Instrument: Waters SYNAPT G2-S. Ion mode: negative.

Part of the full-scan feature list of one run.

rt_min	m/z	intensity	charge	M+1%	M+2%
10.26	662.826	3.5e2	-	-	-
10.26	184.864	2.5e2	-	-	-
10.26	622.837	2.4e2	-	-	-
10.26	570.827	1.9e2	-	-	-
10.26	846.644	1.7e2	-	-	-
10.32	337.205	1.2e3	1	21	-
10.32	746.787	4.3e2	-	-	-
10.32	250.146	4.1e2	-	-	-
10.32	500.848	3.5e2	-	-	-
10.32	416.803	2.7e2	-	-	-
10.32	606.868	1.6e2	-	-	-
10.32	266.881	1.4e2	-	-	-
10.40	212.910	7.6e2	-	-	-
10.40	183.014	4.2e2	-	-	-
10.40	364.859	2.6e2	-	-	-
10.40	830.732	2.2e2	-	-	-
10.40	596.837	1.9e2	-	-	-
10.45	348.886	4.9e2	-	-	-
10.45	510.795	3.1e2	-	-	-
10.45	142.996	2.3e2	-	-	-
10.45	250.965	2.1e2	-	-	-
10.45	129.929	2.0e2	-	-	-
10.45	353.197	1.9e2	-	-	-
10.45	730.813	1.9e2	-	-	-
10.45	309.154	1.4e2	-	-	-
10.51	568.832	9.1e2	-	-	-
10.51	333.134	7.7e2	-	-	-
10.51	840.774	6.2e2	-	-	-
10.51	668.768	2.4e2	-	-	-
10.51	538.880	2.3e2	-	-	-
10.51	840.702	2.3e2	-	-	-
10.51	132.901	2.1e2	-	-	-
10.51	149.994	1.8e2	-	-	-
10.59	102.932	5.4e2	-	-	-
10.59	652.785	5.1e2	-	-	-
10.59	328.904	2.5e2	-	-	-
10.59	292.986	2.5e2	-	-	-
10.59	318.952	2.2e2	-	-	-
10.59	656.881	2.0e2	-	-	-
10.65	225.955	3.0e2	-	-	-
10.65	558.792	3.0e2	-	-	-
10.65	328.809	2.9e2	-	-	-
10.65	806.741	2.8e2	-	-	-
10.65	820.701	2.5e2	-	-	-
10.65	516.803	2.2e2	-	-	-
10.73	104.954	7.4e2	-	-	-
10.73	460.864	4.0e2	-	-	-
10.78	672.858	4.4e2	-	-	-
10.78	271.063	3.3e2	-	-	-
10.78	244.975	2.9e2	-	-	-
10.78	309.171	2.1e2	-	-	-
10.78	431.191	1.3e2	-	-	-
10.86	333.931	3.0e2	-	-	-
10.86	165.979	2.4e2	-	-	-
10.86	185.009	2.1e2	-	-	-
10.92	827.729	2.5e2	-	-	-
10.92	832.739	2.5e2	-	-	-
10.92	397.228	1.4e2	-	-	-
10.98	322.892	6.8e2	-	-	-
10.98	668.752	3.1e2	-	-	-
10.98	752.726	2.9e2	-	-	-
10.98	814.781	2.4e2	-	-	-
10.98	758.819	2.3e2	-	-	-
10.98	501.848	1.8e2	-	-	-
10.98	333.939	1.2e2	-	-	-
11.06	141.923	5.0e2	-	-	-
11.06	706.801	4.1e2	-	-	-
11.06	584.788	2.6e2	-	-	-
11.06	824.720	1.9e2	-	-	-
11.06	782.728	1.7e2	-	-	-
11.06	296.890	1.5e2	-	-	-
11.06	101.941	1.3e2	-	-	-
11.06	630.791	1.3e2	-	-	-
11.11	836.685	2.6e2	-	-	-
11.11	448.834	2.6e2	-	-	-
11.11	246.037	2.3e2	-	-	-
11.11	134.061	2.2e2	-	-	-
11.11	553.863	2.2e2	-	-	-
11.19	762.760	4.2e2	-	-	-
11.19	694.778	3.5e2	-	-	-
11.19	652.779	3.2e2	-	-	-
11.19	154.947	2.8e2	-	-	-
11.19	596.840	2.6e2	-	-	-
11.19	696.777	2.5e2	-	-	-
11.19	553.854	2.5e2	-	-	-
11.19	848.718	2.3e2	-	-	-
11.19	279.162	1.7e2	-	-	-
11.19	606.869	1.7e2	-	-	-
11.25	678.799	6.0e2	-	-	-
11.25	526.850	5.0e2	-	-	-
11.25	830.756	3.1e2	-	-	-
11.25	570.823	2.9e2	-	-	-
11.25	600.780	2.7e2	-	-	-
11.25	144.045	2.4e2	-	-	-
11.25	638.813	2.4e2	-	-	-
11.25	128.035	2.2e2	-	-	-
11.25	746.701	1.6e2	-	-	-
11.33	804.732	4.4e2	-	-	-
11.33	516.814	3.2e2	-	-	-
11.33	296.887	2.0e2	-	-	-
